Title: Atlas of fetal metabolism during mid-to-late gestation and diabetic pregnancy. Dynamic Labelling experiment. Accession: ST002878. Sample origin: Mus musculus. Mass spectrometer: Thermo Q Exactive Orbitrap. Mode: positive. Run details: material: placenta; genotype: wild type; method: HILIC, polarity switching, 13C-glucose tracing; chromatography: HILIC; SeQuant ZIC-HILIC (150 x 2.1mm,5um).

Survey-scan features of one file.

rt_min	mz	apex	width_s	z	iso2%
19.35	200.1279	3.5e3	88	-	-
19.35	166.0860	2.9e3	23	-	-
19.40	234.0889	5.6e3	62	-	-
19.40	112.1162	4.3e3	68	-	-
19.40	209.1539	4.0e3	131	-	-
19.40	356.8907	3.8e3	29	-	-
19.40	138.0912	3.6e3	62	-	-
19.40	266.9658	3.2e3	39	-	-
19.40	371.3144	3.1e3	36	-	-
19.40	147.0762	2.7e3	29	-	-
19.40	352.9366	2.7e3	39	-	-
19.46	111.0918	3.1e3	33	-	-
19.51	663.9660	3.9e3	16	-	-
19.51	223.0956	3.5e3	26	-	-
19.51	225.1841	3.4e3	108	-	-
19.51	388.2530	3.3e3	16	-	-
19.51	140.1068	3.1e3	114	-	-
19.57	112.1082	3.8e3	42	-	-
19.57	199.0000	3.8e3	295	-	-
19.57	346.9808	3.6e3	23	-	-
19.57	232.1173	3.4e3	52	-	-
19.57	87.0444	3.2e3	42	-	-
19.57	172.1097	3.0e3	29	-	-
19.62	95.0607	5.9e4	16	-	-
19.62	374.9023	5.5e4	504	-	-
19.62	297.9594	2.3e4	494	-	-
19.62	171.1010	5.4e3	186	-	-
19.62	171.1201	3.4e3	69	-	-
19.62	93.0702	3.3e3	78	-	-
19.62	313.9408	2.9e3	62	-	-
19.67	221.0167	1.1e4	457	-	-
19.67	212.1173	6.1e3	65	-	-
19.67	169.0969	3.5e3	20	-	-
19.67	279.1005	2.9e3	20	-	-
19.73	136.0214	4.5e4	49	-	-
19.73	178.9858	4.2e3	359	-	-
19.73	110.1047	4.0e3	46	-	-
19.73	126.0548	3.9e3	72	-	-
19.73	179.1063	3.6e3	95	-	-
19.73	141.1272	3.3e3	95	-	-
19.73	151.0500	3.0e3	39	-	-
19.78	162.0758	3.7e3	118	-	-
19.78	334.9599	3.4e3	23	-	-
19.78	223.1685	3.3e3	134	-	-
19.84	112.0758	8.1e3	78	-	-
19.84	572.8248	4.3e3	101	-	-
19.84	222.9455	3.4e3	65	-	-
19.84	130.0320	3.2e3	33	-	-
19.84	229.1430	3.1e3	26	-	-
19.84	174.0132	2.7e3	26	-	-
19.89	212.1031	5.5e4	287	-	-
19.89	256.9831	1.7e4	347	-	-
19.89	151.0751	4.7e3	147	-	-
19.89	213.1114	4.3e3	75	-	-
19.89	161.0499	4.3e3	380	-	-
19.89	99.0807	3.6e3	121	-	-
19.89	84.0813	3.6e3	65	-	-
19.95	612.8163	5.0e3	230	-	-
19.95	202.1069	2.9e3	16	-	-
19.95	376.8898	2.7e3	69	-	-
20.00	104.0708	9.5e4	205	-	-
20.00	102.0132	7.7e4	46	-	-
20.00	148.0601	3.6e3	117	-	-
20.00	139.0864	3.5e3	68	-	-
20.00	313.9327	2.7e3	26	-	-
20.06	234.9668	6.7e3	193	-	-
20.06	234.9511	6.6e3	199	-	-
20.06	312.9435	4.6e3	272	-	-
20.06	276.9323	4.4e3	255	-	-
20.06	206.0666	3.8e3	527	-	-
20.06	356.8904	2.6e3	19	-	-
20.11	145.0186	5.1e4	46	-	-
20.11	121.0188	2.8e4	147	-	-
20.11	219.9825	2.3e4	436	-	-
20.11	180.0024	1.7e4	310	-	-
20.11	209.0684	1.5e4	347	-	-
20.11	571.9494	3.7e3	33	-	-
20.11	213.1478	3.6e3	39	-	-
20.11	344.2270	3.4e3	82	-	-
20.11	124.0505	3.2e3	52	-	-
20.16	311.9441	2.8e4	331	-	-
20.16	257.9670	2.3e4	434	-	-
20.16	235.9639	5.6e3	49	-	-
20.16	278.9404	5.2e3	340	-	-
20.16	431.8898	4.4e3	105	-	-
20.16	253.1790	4.2e3	240	-	-
20.16	240.1701	2.7e3	39	-	-
20.16	288.1432	2.6e3	26	-	-
20.22	102.0132	8.4e4	26	-	-
20.22	352.9203	2.9e4	450	-	-
20.22	416.8709	9.9e3	374	-	-
20.22	360.9014	7.5e3	324	-	-
20.22	156.9741	6.6e3	245	-	-
20.22	212.0619	6.5e3	127	-	-
20.22	277.9567	6.3e3	334	-	-
20.22	315.0788	5.7e3	189	-	-
20.22	406.2211	3.5e3	26	-	-
20.22	498.8459	3.4e3	29	-	-
20.22	215.0162	3.4e3	69	-	-
20.22	153.0656	3.3e3	78	-	-
20.22	188.0916	2.9e3	29	-	-
20.27	155.9900	2.4e4	197	-	-
20.27	273.9593	2.1e4	403	-	-
20.27	256.9330	1.4e4	420	-	-
20.27	251.9776	9.8e3	337	-	-
20.27	545.9971	8.4e3	327	-	-
20.27	275.9429	8.1e3	380	-	-
20.27	450.0094	8.0e3	370	-	-
20.27	294.9302	6.7e3	189	-	-
20.27	212.0703	6.3e3	65	-	-
20.27	236.0808	5.0e3	478	-	-
20.27	346.9810	4.4e3	85	-	-
20.27	290.9172	4.2e3	180	-	-
20.27	117.0911	3.9e3	449	-	-
20.27	227.2003	3.6e3	390	-	-
20.27	476.8362	3.5e3	130	-	-
20.27	120.0429	3.4e3	26	-	-
20.27	97.0763	2.9e3	42	-	-
20.32	410.0168	4.7e3	206	-	-
20.32	198.1234	4.6e3	523	-	-
20.32	87.0445	3.6e3	69	-	-
20.32	126.0661	3.5e3	69	-	-
20.32	146.1173	3.5e3	91	-	-
20.32	209.1283	3.3e3	42	-	-
20.32	201.1119	3.1e3	32	-	-
20.38	274.9933	1.9e4	340	-	-
20.38	378.8992	1.5e4	410	-	-
20.38	212.1273	7.6e3	39	-	-
20.38	569.9545	5.8e3	205	-	-
20.38	132.1018	4.1e3	88	-	-
20.38	315.9282	3.9e3	203	-	-
20.38	366.8687	3.4e3	36	-	-
20.38	108.0446	3.4e3	124	-	-
20.38	111.0918	3.3e3	16	-	-
20.38	223.0956	3.0e3	46	-	-
20.38	244.1325	2.7e3	19	-	-
20.43	188.1282	3.5e3	29	-	-
20.43	354.9175	2.8e3	16	-	-
20.49	179.9901	1.9e4	414	-	-
20.49	338.9066	8.5e3	331	-	-
20.49	234.0890	5.6e3	29	-	-
20.49	223.9798	4.7e3	427	-	-
20.49	224.1271	4.2e3	163	-	-
20.49	184.0965	3.1e3	16	-	-
20.49	352.9369	3.0e3	19	-	-
20.49	118.0886	2.8e3	33	-	-
20.54	198.0007	6.4e4	457	-	-
20.54	233.9671	6.3e4	344	-	-
20.54	252.0482	1.2e4	493	-	-
20.54	174.9846	1.0e4	330	-	-
20.54	322.9043	4.6e3	259	-	-
20.54	151.0864	4.1e3	42	-	-
20.54	140.0816	3.8e3	32	-	-
20.54	663.9652	3.7e3	36	-	-
20.54	213.1116	3.6e3	30	-	-
20.54	145.0969	3.6e3	36	-	-
20.60	102.0133	8.2e4	49	-	-
20.60	274.9434	6.3e4	467	-	-
20.60	453.8709	8.7e3	202	-	-
20.60	390.8760	6.9e3	390	-	-
20.60	312.8990	6.6e3	447	-	-
20.60	454.8690	5.3e3	481	-	-
20.60	167.1427	3.7e3	49	-	-
20.60	354.9088	3.2e3	46	-	-
20.65	282.9246	4.9e3	255	-	-
20.65	461.1372	3.7e3	85	-	-
20.65	392.2862	3.5e3	196	-	-
20.65	266.9140	2.9e3	26	-	-
20.70	293.9334	1.2e4	232	-	-
20.70	220.1815	8.6e3	264	-	-
20.70	260.9425	7.3e3	202	-	-
20.70	158.1649	6.1e3	403	-	-
20.70	177.1272	4.0e3	468	-	-
20.70	139.0865	3.5e3	75	-	-
20.70	240.1704	3.3e3	23	-	-
20.70	156.9899	3.2e3	55	-	-
20.76	174.0007	6.0e4	350	-	-
20.76	145.0186	5.4e4	42	-	-
20.76	156.0419	3.9e3	49	-	-
20.76	179.1063	3.8e3	39	-	-
20.76	172.1097	3.6e3	42	-	-
20.76	141.1272	3.2e3	29	-	-
20.76	200.9384	2.8e3	23	-	-
20.82	494.8478	1.0e4	357	-	-
20.82	278.9147	6.6e3	407	-	-
20.82	153.1020	5.2e3	466	-	-
20.82	93.0702	3.7e3	69	-	-
20.82	124.0505	3.2e3	36	-	-
20.82	139.1227	2.7e3	30	-	-
20.87	212.1053	7.0e4	439	-	-
20.87	554.8137	7.1e3	298	-	-
20.87	126.0546	5.1e3	85	-	-
20.87	276.9404	4.7e3	403	-	-
20.87	195.1379	4.3e3	367	-	-
20.87	353.9206	4.2e3	26	-	-
20.87	168.1016	4.0e3	91	-	-
20.87	350.0506	3.6e3	91	-	-
20.87	140.1068	3.4e3	46	-	-
20.87	452.3201	3.2e3	140	-	-
20.87	313.9410	3.1e3	30	-	-
20.87	112.1162	3.0e3	20	-	-
20.93	197.0167	5.5e4	387	-	-
20.93	216.9532	8.2e3	287	-	-
20.93	222.9952	5.2e3	166	-	-
20.93	318.9379	4.9e3	527	-	-
20.93	96.0447	3.9e3	304	-	-
20.93	277.0941	3.8e3	157	-	-
20.93	162.0758	3.7e3	88	-	-
20.93	298.9141	3.6e3	248	-	-
20.93	182.1173	3.4e3	108	-	-
20.98	163.0291	3.7e4	343	-	-
20.98	445.1636	3.4e4	238	-	-
20.98	351.9365	2.5e4	410	-	-
20.98	316.9120	5.0e3	314	-	-
20.98	153.0657	4.4e3	137	-	-
20.98	454.8549	3.9e3	245	-	-
20.98	447.1594	3.6e3	46	-	-
20.98	240.1223	3.4e3	66	-	-
20.98	213.1230	3.3e3	36	-	-
21.03	250.9937	1.0e4	215	-	-
21.03	656.2506	7.2e3	147	-	-
21.03	212.1302	5.6e3	82	-	-
21.03	538.8375	5.5e3	327	-	-
21.03	138.0912	4.3e3	56	-	-
21.03	174.0132	4.1e3	121	-	-
21.03	334.9601	4.1e3	46	-	-
21.09	687.9240	5.5e3	209	-	-
21.14	212.1083	2.8e4	380	-	-
21.14	334.9096	7.6e3	370	-	-
21.14	201.1120	3.7e3	42	-	-
21.14	594.8060	3.6e3	30	-	-
21.14	222.9456	3.4e3	33	-	-
21.14	159.0649	2.9e3	23	-	-
21.20	155.9901	2.3e4	134	-	-
21.20	199.9970	5.1e3	381	-	-
21.20	212.1383	4.2e3	39	-	-
21.20	126.0539	4.0e3	85	-	-
21.20	213.1478	3.1e3	46	-	-
21.25	156.0025	7.5e3	215	-	-
21.25	127.0502	7.4e3	281	-	-
21.25	121.1052	3.8e3	104	-	-
21.25	298.9588	3.2e3	39	-	-
21.25	279.1002	2.9e3	55	-	-
21.31	145.0186	5.4e4	43	-	-
21.31	215.0939	3.5e4	433	1	-
21.31	112.0757	8.3e3	49	-	-
21.31	290.2678	4.2e3	39	-	-
21.31	199.0958	4.1e3	143	-	-
21.31	151.0864	3.6e3	42	-	-
21.31	159.1014	3.5e3	26	-	-
21.31	201.1229	3.4e3	82	-	-
21.31	229.1432	2.9e3	36	-	-
21.36	242.1575	7.3e3	294	-	-
21.36	212.1177	6.3e3	39	-	-
21.36	234.0889	6.0e3	33	-	-
21.36	370.1849	3.1e3	43	-	-
21.36	170.0923	2.8e3	29	-	-
21.42	212.0810	3.0e4	297	-	-
21.42	240.1417	1.8e4	507	-	-
21.42	212.1113	1.6e4	340	-	-
21.42	423.1816	1.5e4	150	-	-
21.42	78.0135	1.2e4	225	-	-
21.42	212.0748	1.1e4	127	-	-
21.42	394.8889	6.2e3	248	-	-
21.42	332.1845	4.7e3	46	-	-
21.42	209.1540	3.8e3	85	-	-
21.42	149.0958	3.3e3	58	-	-
21.42	140.0132	2.7e3	39	-	-
21.42	175.9974	2.6e3	26	-	-
21.47	156.9866	1.4e4	294	-	-
21.47	338.8939	1.1e4	357	-	-
21.47	212.0605	7.3e3	65	-	-
21.47	213.1230	3.6e3	62	-	-
21.47	220.1774	3.3e3	29	-	-
21.47	166.0860	2.9e3	26	-	-
21.52	193.0945	6.4e4	510	-	-
21.52	196.0803	1.6e4	348	-	-
21.52	175.0002	4.8e3	137	-	-
21.52	255.2309	3.6e3	82	-	-
21.52	366.8684	3.5e3	42	-	-
21.58	102.0133	7.9e4	49	-	-
21.58	212.0841	7.3e4	409	-	-
21.58	212.0780	1.4e4	225	-	-
21.58	212.1142	9.5e3	199	-	-
21.58	97.0399	6.2e3	160	-	-
21.58	144.0653	5.9e3	527	-	-
21.58	353.9203	4.2e3	26	-	-
21.58	97.0763	3.9e3	111	-	-
21.58	237.0761	3.6e3	36	-	-
21.58	85.0652	3.6e3	137	-	-
21.58	200.1841	3.2e3	39	-	-
21.63	296.9253	6.1e4	503	-	-
21.63	140.9713	3.7e4	431	-	-
21.63	195.0875	2.5e4	417	-	-
21.63	112.0757	9.1e3	16	-	-
21.63	294.0555	6.8e3	278	-	-
21.63	124.1120	5.2e3	520	-	-
21.63	158.0963	3.1e3	23	-	-
21.63	266.9659	3.1e3	26	-	-
21.63	211.8479	3.1e3	32	-	-
21.69	199.9801	8.8e3	307	-	-
21.69	585.9891	6.5e3	330	-	-
21.69	210.1128	4.0e3	75	-	-
21.69	194.1367	3.8e3	157	-	-
21.69	424.1849	2.9e3	20	-	-
21.74	171.1015	5.1e3	49	-	-
21.74	105.0742	4.9e3	85	-	-
21.74	179.1064	3.9e3	52	-	-
21.74	137.0595	3.3e3	85	-	-
21.74	356.8904	2.6e3	36	-	-
21.80	162.0450	1.3e4	219	-	-
21.80	446.1664	5.5e3	228	-	-
21.80	121.0268	4.9e3	91	-	-
21.80	168.1016	4.2e3	39	-	-
21.85	418.8921	4.0e3	26	-	-
21.85	393.9050	3.9e3	36	-	-
21.85	186.1851	2.4e3	16	-	-
21.90	196.9667	2.9e4	420	-	-
21.90	300.9221	9.8e3	387	-	-
21.90	612.8164	5.0e3	118	-	-
21.90	312.9437	3.8e3	32	-	-
21.90	140.0816	3.7e3	55	-	-
21.90	97.0079	3.3e3	46	-	-
21.90	438.8532	3.2e3	26	-	-
21.96	268.1034	4.0e3	131	-	-
22.01	120.1019	5.6e4	179	-	-
22.01	96.0239	1.7e4	310	-	-
22.01	112.0758	7.9e3	26	-	-
22.01	234.0888	6.0e3	26	-	-
22.01	126.0662	3.4e3	85	-	-
22.01	572.8245	3.0e3	32	-	-
22.01	206.0246	2.9e3	78	-	-
22.07	140.0704	6.0e3	420	-	-
22.07	146.0810	4.9e3	520	-	-
22.07	155.0813	4.1e3	199	-	-
22.07	217.0058	3.5e3	16	-	-
22.07	398.8733	3.1e3	32	-	-
22.07	136.1119	2.9e3	39	-	-
22.07	110.1046	2.6e3	26	-	-
22.12	212.0863	6.9e4	281	-	-
22.12	172.0965	1.2e4	546	-	-
22.12	173.0166	4.3e3	137	-	-
22.12	354.2092	4.2e3	137	-	-
22.12	810.7386	4.0e3	20	-	-
22.12	234.1847	3.7e3	42	-	-
22.12	120.0557	3.7e3	69	-	-
22.12	174.1121	3.6e3	65	-	-
22.12	201.1119	3.3e3	29	-	-
22.12	159.1013	3.3e3	26	-	-
22.18	139.0292	1.5e4	222	-	-
22.18	200.9501	1.3e4	354	-	-
22.18	122.0028	7.9e3	264	-	-
22.18	143.0701	5.4e3	357	-	-
22.18	225.1229	5.2e3	347	-	-
22.18	238.9347	4.5e3	55	-	-
22.18	376.8995	4.4e3	98	-	-
22.18	139.0864	4.2e3	68	-	-
22.18	222.9457	3.3e3	46	-	-
22.18	290.2682	3.2e3	13	-	-
22.18	188.1283	3.2e3	29	-	-
22.18	378.8859	2.6e3	36	-	-
22.23	121.0189	3.9e4	153	-	-
22.23	178.9686	1.0e4	314	-	-
22.23	254.0628	1.0e4	248	-	-
22.23	188.0242	1.0e4	209	-	-
22.23	178.9558	9.0e3	363	-	-
22.23	400.8815	8.1e3	487	-	-
22.23	157.1221	7.7e3	386	-	-
22.23	297.9250	6.9e3	453	-	-
22.23	372.0322	4.9e3	160	-	-
22.23	299.9561	3.7e3	52	-	-
22.23	229.1068	2.9e3	26	-	-
22.28	102.0133	7.6e4	36	-	-
22.28	318.9379	4.1e3	20	-	-
22.28	166.0860	3.9e3	36	-	-
22.28	332.1845	3.7e3	33	-	-
22.28	240.1223	3.4e3	88	-	-
22.28	159.0649	3.0e3	45	-	-
22.34	219.1739	1.8e4	566	-	-
22.34	141.0656	6.2e3	300	-	-
22.34	195.9824	5.3e3	387	-	-
22.34	186.0452	5.3e3	363	-	-
22.34	160.9667	4.8e3	281	-	-
22.34	264.1586	4.3e3	225	-	-
22.34	344.8864	4.1e3	55	-	-
22.34	111.0919	3.3e3	23	-	-
22.34	103.0868	2.7e3	36	-	-
22.39	124.0505	4.4e3	85	-	-
22.39	103.0586	3.9e3	75	-	-
22.39	213.1113	3.9e3	42	-	-
22.44	95.0399	4.2e3	131	-	-
22.44	148.0966	3.7e3	36	-	-
22.44	158.0268	3.2e3	16	-	-
22.50	212.0807	2.5e4	13	-	-
22.50	278.9274	1.1e4	340	-	-
22.50	89.0713	9.1e3	274	-	-
22.50	165.0084	8.1e3	114	-	-
22.50	101.0712	5.3e3	416	-	-
22.50	340.9147	4.0e3	261	-	-
22.56	88.0397	9.4e3	218	-	-
